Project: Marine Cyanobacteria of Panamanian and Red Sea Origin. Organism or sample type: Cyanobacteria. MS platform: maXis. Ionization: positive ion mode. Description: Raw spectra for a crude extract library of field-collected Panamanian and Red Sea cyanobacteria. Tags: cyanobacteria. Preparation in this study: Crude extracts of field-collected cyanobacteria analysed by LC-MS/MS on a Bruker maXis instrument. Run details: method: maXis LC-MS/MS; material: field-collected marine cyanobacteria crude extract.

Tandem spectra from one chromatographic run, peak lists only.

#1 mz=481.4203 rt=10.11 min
481.423	100
479.407	62
300.810	6
356.170	6
439.315	6
303.780	6
341.756	6
479.306	4
332.214	4

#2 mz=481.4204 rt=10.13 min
481.421	100
479.408	90
479.316	11
326.819	5
409.182	5
421.336	5
293.136	5
479.220	4

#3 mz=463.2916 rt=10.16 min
463.294	100
355.220	12
406.414	11
207.063	10
144.096	9
356.218	8

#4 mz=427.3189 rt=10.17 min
427.321	100
318.177	70
313.204	63
409.315	55
194.116	54
394.306	54
424.383	54
240.128	53
132.083	52
147.081	50
255.192	48
223.121	47
425.405	43
219.176	42
148.111	39
222.120	39
296.186	39
176.102	37
278.173	35

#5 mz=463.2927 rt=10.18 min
463.293	100
356.225	10
355.228	10
461.352	8
236.156	6
420.275	6

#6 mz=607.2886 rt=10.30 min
607.289	100
424.418	36
534.259	29
533.251	27
535.268	21
423.416	16
308.143	14
604.399	12
462.234	11
425.428	10
405.416	9
605.385	9
460.218	8
326.165	7
560.259	7
450.231	6
341.310	6
434.253	6
473.445	5
431.196	5
537.258	5
406.423	5
604.530	5
193.132	5
432.234	5
507.288	5
163.149	5
445.200	5
461.233	5
519.233	5

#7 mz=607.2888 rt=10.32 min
607.291	100
533.252	35
535.269	30
424.424	15
534.256	11
423.421	11
536.274	10
604.401	9
460.225	9
434.247	6
605.411	6
406.416	5
506.227	5
95.086	4
492.246	4
460.277	4
561.234	4
591.535	4
462.225	4
461.233	3
473.246	3
435.251	3
459.217	3
578.235	3
369.287	3
451.111	3
605.369	3
139.116	3
462.255	3
431.199	3
462.295	3
517.263	3
323.209	3
421.753	3
519.236	3
426.416	3

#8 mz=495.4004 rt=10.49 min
495.400	100
493.385	31
122.108	8
453.324	8
308.918	7
362.209	7
139.077	6
435.362	6
493.521	5
186.944	5

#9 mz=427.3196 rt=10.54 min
375.304	100
427.318	50
157.097	22
409.309	21
251.176	20
376.306	18
93.067	14
195.121	14
249.163	14
285.185	13
425.367	13
185.095	13
391.286	12
250.172	11
381.316	11
135.117	10
147.114	10
283.162	10
105.070	10
209.137	10
237.158	9
131.083	9
181.101	9
177.131	9
208.121	9
394.322	9
185.128	9
410.315	9
133.099	8
171.112	8
196.119	8
119.085	8
307.201	7
235.147	7
192.114	7
197.135	7

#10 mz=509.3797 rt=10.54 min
509.376	100
506.880	9
447.419	7
507.346	6
507.406	6

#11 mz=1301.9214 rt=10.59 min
449.304	100
875.616	46
876.618	35
450.306	33
467.312	20
877.618	15
451.309	13
468.320	6
878.642	5

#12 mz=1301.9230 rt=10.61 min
449.303	100
875.613	41
450.308	29
876.617	26
467.312	20
468.315	12
878.629	8
877.618	8
607.396	5
451.314	5
